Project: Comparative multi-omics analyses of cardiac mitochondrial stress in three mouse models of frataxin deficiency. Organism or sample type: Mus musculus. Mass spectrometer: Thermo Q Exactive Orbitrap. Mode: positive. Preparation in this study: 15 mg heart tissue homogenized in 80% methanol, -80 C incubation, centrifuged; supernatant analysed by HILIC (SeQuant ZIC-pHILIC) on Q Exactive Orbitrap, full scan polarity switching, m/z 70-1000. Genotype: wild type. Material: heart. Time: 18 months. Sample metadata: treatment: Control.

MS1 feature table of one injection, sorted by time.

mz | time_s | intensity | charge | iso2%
181.014 | 5 | 4.3e4 | - | -
130.123 | 42 | 7.1e4 | - | -
74.071 | 69 | 2.9e4 | - | -
115.123 | 87 | 5.0e4 | - | -
153.066 | 87 | 3.0e4 | - | -
75.100 | 95 | 3.6e4 | - | -
144.927 | 99 | 3.1e4 | - | -
80.948 | 101 | 5.6e4 | - | -
125.071 | 104 | 3.3e5 | - | -
536.165 | 108 | 9.1e4 | 1 | 28
610.184 | 108 | 7.6e4 | 1 | 31
684.202 | 108 | 6.8e4 | 1 | 46
758.221 | 108 | 5.7e4 | - | -
628.194 | 108 | 4.6e4 | 1 | 45
759.222 | 108 | 4.6e4 | 1 | 34
702.213 | 108 | 3.2e4 | 1 | 47
554.175 | 110 | 4.9e4 | 1 | -
480.157 | 110 | 3.0e4 | 1 | -
449.348 | 111 | 7.7e4 | - | -
170.129 | 111 | 4.2e4 | - | -
833.240 | 111 | 3.1e4 | 1 | 38
832.240 | 111 | 2.9e4 | - | -
421.317 | 112 | 9.4e4 | 1 | -
392.254 | 112 | 4.7e4 | - | -
148.993 | 112 | 4.5e4 | - | -
398.241 | 114 | 1.4e5 | - | -
768.538 | 114 | 9.5e4 | 1 | 12
409.281 | 114 | 3.5e4 | - | -
319.186 | 114 | 2.9e4 | - | -
432.237 | 115 | 1.5e5 | 1 | -
415.211 | 115 | 1.1e5 | 1 | -
473.264 | 115 | 5.3e4 | - | -
414.215 | 115 | 3.6e4 | - | -
243.183 | 116 | 2.6e5 | 2 | -
387.193 | 116 | 6.6e4 | - | -
445.233 | 116 | 3.9e4 | - | -
485.358 | 118 | 2.2e5 | 1 | -
404.206 | 118 | 1.1e5 | - | -
288.180 | 118 | 6.9e4 | - | -
195.138 | 118 | 6.3e4 | - | -
366.285 | 118 | 3.1e4 | - | -
153.066 | 118 | 2.9e4 | - | -
205.143 | 119 | 1.3e5 | - | -
308.243 | 119 | 1.1e5 | - | -
291.216 | 119 | 1.0e5 | - | -
387.179 | 119 | 8.6e4 | 1 | -
288.289 | 119 | 6.8e4 | - | -
230.175 | 119 | 5.4e4 | - | -
267.159 | 119 | 3.1e4 | - | -
474.233 | 120 | 2.3e5 | 1 | -
367.268 | 120 | 1.7e5 | - | -
233.174 | 120 | 1.2e5 | - | -
294.127 | 120 | 1.0e5 | - | -
222.169 | 120 | 7.8e4 | - | -
123.080 | 120 | 5.5e4 | - | -
190.050 | 120 | 4.6e4 | - | -
251.164 | 120 | 4.3e4 | - | -
191.164 | 121 | 1.3e5 | - | -
389.250 | 121 | 6.4e4 | - | -
331.209 | 123 | 2.8e5 | - | -
277.100 | 123 | 2.1e5 | - | -
371.181 | 123 | 1.6e5 | - | -
385.298 | 123 | 1.3e5 | - | -
115.053 | 124 | 3.5e5 | - | -
238.126 | 125 | 4.7e5 | - | -
299.983 | 125 | 3.0e5 | - | -
238.129 | 125 | 2.8e5 | - | -
238.136 | 125 | 2.5e5 | - | -
693.407 | 125 | 8.0e4 | - | -
116.061 | 126 | 4.5e5 | - | -
94.052 | 126 | 1.1e5 | - | -
137.014 | 126 | 9.2e4 | - | -
101.038 | 126 | 7.0e4 | - | -
165.046 | 127 | 4.6e5 | - | -
491.185 | 127 | 3.7e5 | - | -
608.383 | 127 | 2.6e5 | - | -
217.106 | 127 | 2.3e5 | - | -
209.049 | 127 | 1.2e5 | - | -
177.046 | 127 | 1.1e5 | - | -
493.182 | 129 | 3.0e5 | - | -
240.055 | 129 | 1.0e5 | - | -
235.090 | 130 | 4.7e5 | - | -
151.030 | 130 | 4.1e5 | - | -
273.167 | 130 | 3.2e5 | - | -
692.405 | 130 | 3.1e5 | - | -
128.061 | 130 | 2.9e5 | - | -
325.221 | 131 | 2.8e5 | - | -
129.069 | 131 | 2.6e5 | - | -
167.007 | 131 | 2.2e5 | - | -
141.010 | 131 | 2.1e5 | - | -
237.091 | 131 | 2.0e5 | - | -
154.077 | 131 | 1.8e5 | - | -
564.358 | 132 | 4.1e5 | - | -
191.043 | 132 | 2.2e5 | - | -
684.437 | 132 | 1.9e5 | - | -
180.102 | 134 | 2.3e5 | - | -
248.082 | 134 | 1.8e5 | - | -
236.084 | 134 | 1.6e5 | - | -
138.994 | 134 | 1.4e5 | - | -
222.068 | 134 | 8.0e4 | - | -
140.026 | 134 | 5.9e4 | - | -
146.117 | 135 | 2.7e5 | - | -
561.330 | 135 | 1.8e5 | - | -
225.081 | 135 | 1.4e5 | - | -
257.094 | 135 | 1.0e5 | - | -
206.073 | 136 | 2.8e5 | - | -
238.022 | 136 | 1.1e5 | - | -
736.430 | 136 | 9.3e4 | - | -
472.274 | 137 | 3.7e5 | 1 | -
203.139 | 137 | 1.2e5 | - | -
153.070 | 137 | 9.8e4 | - | -
179.091 | 137 | 8.5e4 | - | -
208.070 | 137 | 7.6e4 | - | -
114.055 | 137 | 7.2e4 | - | -
166.049 | 137 | 7.0e4 | - | -
129.065 | 137 | 6.1e4 | - | -
250.080 | 137 | 5.5e4 | - | -
318.001 | 139 | 4.3e5 | 1 | -
104.070 | 139 | 2.3e5 | - | -
276.975 | 139 | 2.1e5 | - | -
215.125 | 139 | 1.9e5 | - | -
182.154 | 139 | 1.9e5 | - | -
164.074 | 139 | 1.8e5 | - | -
210.169 | 139 | 1.7e5 | - | -
218.175 | 139 | 1.6e5 | - | -
477.229 | 139 | 1.1e5 | - | -
238.055 | 139 | 1.0e5 | - | -
117.091 | 139 | 7.4e4 | - | -
207.067 | 139 | 6.8e4 | - | -
146.980 | 139 | 6.0e4 | - | -
164.143 | 139 | 5.8e4 | - | -
156.138 | 140 | 3.3e5 | 1 | -
371.227 | 140 | 2.1e5 | - | -
204.138 | 140 | 1.4e5 | - | -
267.064 | 140 | 1.3e5 | - | -
420.258 | 140 | 1.2e5 | - | -
393.208 | 140 | 1.1e5 | - | -
182.058 | 140 | 9.6e4 | - | -
530.960 | 140 | 9.5e4 | - | -
292.949 | 140 | 8.5e4 | - | -
165.031 | 140 | 8.3e4 | - | -
122.096 | 140 | 7.5e4 | - | -
94.052 | 140 | 7.3e4 | - | -
359.028 | 140 | 7.3e4 | - | -
476.223 | 140 | 6.9e4 | - | -
102.091 | 140 | 6.6e4 | - | -
138.055 | 140 | 5.5e4 | - | -
251.084 | 140 | 4.5e4 | - | -
428.248 | 141 | 2.1e5 | 1 | -
284.206 | 141 | 1.1e5 | - | -
165.113 | 141 | 7.5e4 | - | -
334.933 | 141 | 5.4e4 | - | -
151.086 | 141 | 5.3e4 | - | -
190.144 | 141 | 3.6e4 | - | -
327.201 | 142 | 4.6e5 | 1 | -
267.180 | 142 | 1.5e5 | - | -
365.157 | 142 | 5.9e4 | - | -
153.138 | 142 | 5.3e4 | - | -
155.081 | 142 | 5.1e4 | - | -
180.159 | 142 | 4.3e4 | - | -
112.050 | 142 | 4.1e4 | - | -
202.086 | 142 | 3.9e4 | - | -
228.196 | 142 | 3.8e4 | - | -
610.183 | 142 | 3.3e4 | - | -
433.203 | 142 | 3.1e4 | - | -
237.105 | 143 | 1.6e5 | - | -
289.162 | 143 | 1.5e5 | - | -
349.183 | 143 | 1.3e5 | - | -
219.113 | 143 | 6.2e4 | - | -
370.294 | 143 | 6.1e4 | - | -
212.165 | 143 | 5.2e4 | - | -
193.002 | 143 | 4.4e4 | - | -
558.347 | 143 | 3.9e4 | - | -
166.122 | 143 | 3.7e4 | - | -
367.195 | 143 | 3.7e4 | - | -
411.221 | 143 | 3.2e4 | - | -
223.051 | 145 | 7.1e4 | - | -
84.057 | 145 | 6.7e4 | - | -
159.100 | 145 | 4.0e4 | - | -
385.341 | 145 | 3.4e4 | - | -
219.095 | 145 | 2.9e4 | - | -
305.156 | 146 | 2.7e5 | 1 | -
104.070 | 146 | 2.1e5 | - | -
181.079 | 146 | 9.2e4 | - | -
384.222 | 146 | 7.6e4 | - | -
441.332 | 146 | 4.7e4 | - | -
142.086 | 146 | 3.3e4 | - | -
125.059 | 146 | 2.9e4 | - | -
368.279 | 147 | 1.3e5 | 1 | -
126.091 | 147 | 1.1e5 | - | -
139.123 | 147 | 7.0e4 | - | -
172.133 | 147 | 5.2e4 | - | -
209.138 | 147 | 4.8e4 | - | -
127.086 | 147 | 4.1e4 | - | -
103.086 | 147 | 3.4e4 | - | -
196.096 | 149 | 9.8e4 | - | -
124.058 | 149 | 8.2e4 | - | -
514.321 | 149 | 5.3e4 | - | -
321.130 | 149 | 3.9e4 | - | -
273.167 | 149 | 3.1e4 | - | -
228.096 | 149 | 3.1e4 | - | -
418.264 | 149 | 3.1e4 | - | -
154.122 | 150 | 6.1e4 | - | -
86.096 | 150 | 5.8e4 | - | -
209.072 | 150 | 5.3e4 | - | -
86.060 | 150 | 5.2e4 | - | -
536.164 | 150 | 4.8e4 | - | -
198.149 | 150 | 4.8e4 | - | -
136.076 | 150 | 4.6e4 | - | -
104.107 | 150 | 4.6e4 | - | -
152.107 | 150 | 4.5e4 | - | -
199.107 | 150 | 3.5e4 | - | -
184.169 | 151 | 3.1e5 | 1 | -
221.089 | 151 | 1.5e5 | - | -
226.098 | 151 | 1.2e5 | - | -
344.279 | 151 | 1.1e5 | 1 | -
354.284 | 151 | 6.1e4 | - | -
84.044 | 151 | 5.2e4 | - | -
194.084 | 151 | 4.2e4 | - | -
191.164 | 151 | 3.2e4 | - | -
279.093 | 151 | 3.2e4 | - | -
221.068 | 151 | 3.2e4 | - | -
172.112 | 151 | 3.2e4 | - | -
596.361 | 151 | 3.1e4 | - | -
232.170 | 151 | 3.1e4 | - | -
186.112 | 151 | 3.1e4 | - | -
100.075 | 152 | 3.8e5 | 1 | -
261.130 | 152 | 3.7e5 | 1 | -
140.107 | 152 | 6.5e4 | - | -
71.990 | 152 | 5.5e4 | - | -
277.104 | 152 | 5.3e4 | - | -
470.295 | 152 | 4.9e4 | - | -
156.102 | 152 | 4.1e4 | - | -
224.120 | 152 | 3.7e4 | - | -
242.093 | 152 | 3.4e4 | - | -
173.128 | 154 | 3.7e5 | 1 | -
441.213 | 154 | 2.7e5 | - | -
221.128 | 154 | 2.3e5 | - | -
342.263 | 154 | 2.0e5 | 1 | -
387.175 | 154 | 1.8e5 | 1 | -
223.095 | 154 | 6.0e4 | - | -
221.910 | 154 | 4.7e4 | - | -
195.110 | 154 | 4.0e4 | - | -
207.017 | 154 | 3.3e4 | - | -
272.185 | 155 | 4.1e5 | 1 | -
369.165 | 155 | 2.1e5 | 1 | -
404.202 | 155 | 1.2e5 | - | -
409.157 | 155 | 1.1e5 | - | -
426.269 | 155 | 5.8e4 | - | -
147.091 | 155 | 5.5e4 | - | -
205.042 | 155 | 4.6e4 | - | -
195.087 | 155 | 4.1e4 | - | -
100.075 | 156 | 4.5e5 | 1 | -
157.083 | 156 | 1.6e5 | - | -
164.052 | 156 | 7.5e4 | - | -
400.151 | 156 | 7.1e4 | - | -
195.057 | 156 | 6.2e4 | - | -
218.211 | 156 | 5.5e4 | - | -
167.081 | 156 | 3.6e4 | - | -
225.195 | 156 | 3.4e4 | - | -
442.216 | 157 | 7.9e4 | - | -
77.038 | 157 | 5.8e4 | - | -
213.159 | 157 | 5.5e4 | - | -
225.105 | 157 | 3.8e4 | - | -
120.080 | 157 | 3.7e4 | - | -
137.107 | 157 | 2.8e4 | - | -
340.247 | 159 | 8.2e4 | - | -
504.208 | 159 | 6.6e4 | 1 | -
274.048 | 159 | 5.2e4 | - | -
453.342 | 159 | 4.1e4 | - | -
123.091 | 159 | 4.0e4 | - | -
205.077 | 159 | 3.7e4 | - | -
140.070 | 159 | 3.5e4 | - | -
103.053 | 160 | 4.2e4 | - | -
105.069 | 160 | 3.9e4 | - | -
758.219 | 160 | 3.8e4 | - | -
177.112 | 160 | 3.5e4 | - | -
221.096 | 161 | 4.1e5 | - | -
124.076 | 161 | 3.2e5 | 1 | -
252.066 | 161 | 7.9e4 | - | -
224.103 | 161 | 6.8e4 | - | -
340.259 | 161 | 4.9e4 | - | -
481.182 | 161 | 3.3e4 | - | -
332.170 | 163 | 6.0e4 | - | -
233.078 | 163 | 4.8e4 | - | -
107.967 | 163 | 4.6e4 | - | -
220.103 | 163 | 3.5e4 | - | -
382.243 | 163 | 3.1e4 | - | -
82.052 | 164 | 4.4e5 | 1 | -
136.062 | 164 | 4.0e5 | - | -
79.029 | 164 | 2.4e5 | - | -
125.107 | 164 | 1.2e5 | - | -
228.232 | 164 | 5.4e4 | - | -
72.081 | 164 | 4.0e4 | - | -
86.023 | 164 | 3.3e4 | - | -
239.096 | 164 | 3.0e4 | - | -
118.086 | 165 | 5.0e5 | - | -
140.010 | 165 | 3.0e4 | - | -
383.026 | 166 | 7.9e4 | - | -
204.069 | 166 | 4.9e4 | - | -
137.071 | 166 | 4.8e4 | - | -
147.066 | 166 | 4.1e4 | - | -
248.033 | 166 | 3.8e4 | - | -
172.097 | 166 | 3.8e4 | - | -
200.145 | 166 | 3.2e4 | - | -
218.981 | 168 | 1.2e5 | - | -
129.102 | 168 | 7.5e4 | - | -
386.289 | 168 | 5.9e4 | - | -
182.092 | 168 | 5.0e4 | - | -
108.068 | 168 | 4.2e4 | - | -
418.117 | 168 | 3.9e4 | - | -
82.052 | 169 | 3.9e5 | - | -
378.071 | 169 | 6.0e4 | - | -
304.175 | 169 | 5.1e4 | - | -
684.201 | 169 | 3.0e4 | - | -
130.086 | 170 | 4.3e5 | 1 | -
189.073 | 170 | 5.5e4 | - | -
272.104 | 170 | 5.4e4 | - | -
110.060 | 170 | 4.1e4 | - | -
117.102 | 170 | 3.9e4 | - | -
139.086 | 170 | 3.6e4 | - | -
159.113 | 172 | 1.2e5 | - | -
134.081 | 172 | 7.5e4 | - | -
359.134 | 172 | 5.3e4 | - | -
379.084 | 172 | 5.0e4 | - | -
246.206 | 172 | 3.1e4 | - | -
384.274 | 173 | 2.2e5 | 1 | -
271.090 | 173 | 9.4e4 | - | -
227.175 | 173 | 8.3e4 | - | -
249.108 | 173 | 7.4e4 | - | -
159.076 | 173 | 4.4e4 | - | -
238.109 | 174 | 1.1e5 | - | -
142.086 | 174 | 6.3e4 | - | -
228.137 | 174 | 4.2e4 | - | -
312.216 | 175 | 2.8e5 | 1 | -
111.092 | 175 | 1.1e5 | - | -
279.170 | 175 | 8.6e4 | - | -
240.105 | 175 | 7.0e4 | - | -
302.232 | 175 | 6.9e4 | - | -
143.081 | 175 | 5.8e4 | - | -
89.060 | 177 | 6.6e4 | - | -
189.052 | 177 | 6.5e4 | - | -
133.086 | 177 | 6.3e4 | - | -
112.076 | 177 | 4.1e4 | - | -
345.238 | 177 | 4.0e4 | - | -
161.092 | 177 | 3.8e4 | - | -
382.258 | 177 | 3.5e4 | - | -
132.011 | 177 | 3.3e4 | - | -
266.172 | 178 | 3.8e5 | - | -
360.274 | 178 | 3.0e5 | 1 | -
245.186 | 178 | 2.3e5 | - | -
237.105 | 178 | 1.6e5 | - | -
264.232 | 178 | 8.8e4 | 1 | -
318.190 | 178 | 7.0e4 | - | -
120.056 | 178 | 6.5e4 | - | -
180.174 | 178 | 6.4e4 | - | -
306.136 | 178 | 6.4e4 | - | -
198.185 | 178 | 5.8e4 | - | -
116.107 | 178 | 5.7e4 | - | -
169.133 | 178 | 5.5e4 | - | -
137.107 | 178 | 4.7e4 | - | -
300.217 | 178 | 4.6e4 | - | -
172.169 | 178 | 4.4e4 | - | -
310.200 | 178 | 4.3e4 | - | -
330.263 | 178 | 4.3e4 | - | -
141.066 | 178 | 4.3e4 | - | -
219.174 | 178 | 3.9e4 | - | -
252.158 | 178 | 3.8e4 | - | -
293.131 | 178 | 3.8e4 | - | -
578.337 | 178 | 3.2e4 | - | -
155.118 | 179 | 3.4e5 | - | -
190.144 | 179 | 1.8e5 | - | -
298.201 | 179 | 1.0e5 | - | -
533.325 | 179 | 8.6e4 | 1 | -
403.170 | 179 | 7.9e4 | - | -
356.243 | 179 | 6.6e4 | - | -
302.243 | 179 | 6.2e4 | - | -
342.238 | 179 | 5.8e4 | - | -
265.154 | 179 | 5.3e4 | - | -
168.113 | 179 | 5.0e4 | - | -
131.118 | 179 | 4.3e4 | - | -
187.107 | 179 | 4.0e4 | - | -
274.164 | 181 | 3.4e5 | 1 | -
330.227 | 181 | 1.3e5 | - | -
274.201 | 181 | 1.1e5 | 1 | -
141.102 | 181 | 8.6e4 | - | -
239.139 | 181 | 7.1e4 | - | -
250.216 | 181 | 7.0e4 | - | -
206.139 | 181 | 5.7e4 | - | -
284.185 | 181 | 4.8e4 | - | -
248.163 | 181 | 4.7e4 | - | -
307.120 | 181 | 4.7e4 | - | -
263.142 | 181 | 4.2e4 | - | -
183.113 | 181 | 3.9e4 | - | -
534.310 | 181 | 3.8e4 | - | -
230.175 | 182 | 6.0e4 | - | -
212.164 | 182 | 4.5e4 | - | -
200.085 | 182 | 4.3e4 | - | -
490.285 | 182 | 4.2e4 | - | -
253.100 | 183 | 3.6e5 | 1 | -
